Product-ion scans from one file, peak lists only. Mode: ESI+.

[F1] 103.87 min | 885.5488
885.5480;1000 283.0172;580 466.2176;153 615.4881;114 72.0786;81 613.4736;75 217.1888;74 278.2183;72
75.0999;60 818.5968;58

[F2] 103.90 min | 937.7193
100.1129;1000 639.4951;962 301.2089;961 640.4952;917 578.5135;873 171.0774;806 277.2184;786 601.5114;706
602.5195;598 638.4819;589

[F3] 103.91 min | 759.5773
184.0721;1000 759.5726;497 373.1653;119 100.1110;103 277.3369;92 185.0789;58 713.5149;53 74.0957;52
623.8098;51 60.0802;48

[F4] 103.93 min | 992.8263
46.0660;1000 74.0970;822 992.8327;270 929.7412;132 64.9782;130 100.1079;119 929.7700;107 72.0796;96
865.6061;88 265.1904;85

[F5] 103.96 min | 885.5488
885.5461;1000 283.0166;487 46.0652;172 499.0613;109 340.2943;92 758.5160;79 276.9767;75 91.0558;73
613.4868;71 625.5178;65

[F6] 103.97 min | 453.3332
187.0362;1000 318.7898;589 408.7870;164 453.3342;146 363.7899;88 174.8777;78 90.9761;74 317.7935;56
262.8539;55 317.0128;55

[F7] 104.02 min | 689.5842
689.5833;1000 321.2369;388 123.1179;162 273.0541;147 184.0738;83 257.2198;59 417.8796;57 617.2407;36
303.2365;33 626.8831;27

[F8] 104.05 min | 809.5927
809.5894;1000 184.0704;429 206.0168;419 750.5055;203 146.9787;201 130.1612;200 57.0713;176 86.0586;164
215.1762;153 196.0394;140

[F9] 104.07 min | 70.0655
70.0659;1000 68.0492;510 40.0259;401

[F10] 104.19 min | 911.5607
911.5547;1000 283.0179;262 651.5312;76 81.0702;66 629.5410;51 591.5056;49 284.0230;47 613.4818;44
593.4637;42 277.2149;40

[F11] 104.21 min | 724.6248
46.0652;1000 724.6220;580 90.9773;280 361.2777;101 678.3880;89 666.4678;79 599.4822;79 373.0182;64
706.5463;63 388.8852;63

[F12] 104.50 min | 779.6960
100.1117;1000 118.1210;993 184.0692;788 627.3782;530 86.0950;516 576.8525;467 480.3996;464 540.5294;398
479.4022;376 679.7228;337

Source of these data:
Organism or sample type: Homo sapiens
MS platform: 6545 Q-TOF LC/MS
Title: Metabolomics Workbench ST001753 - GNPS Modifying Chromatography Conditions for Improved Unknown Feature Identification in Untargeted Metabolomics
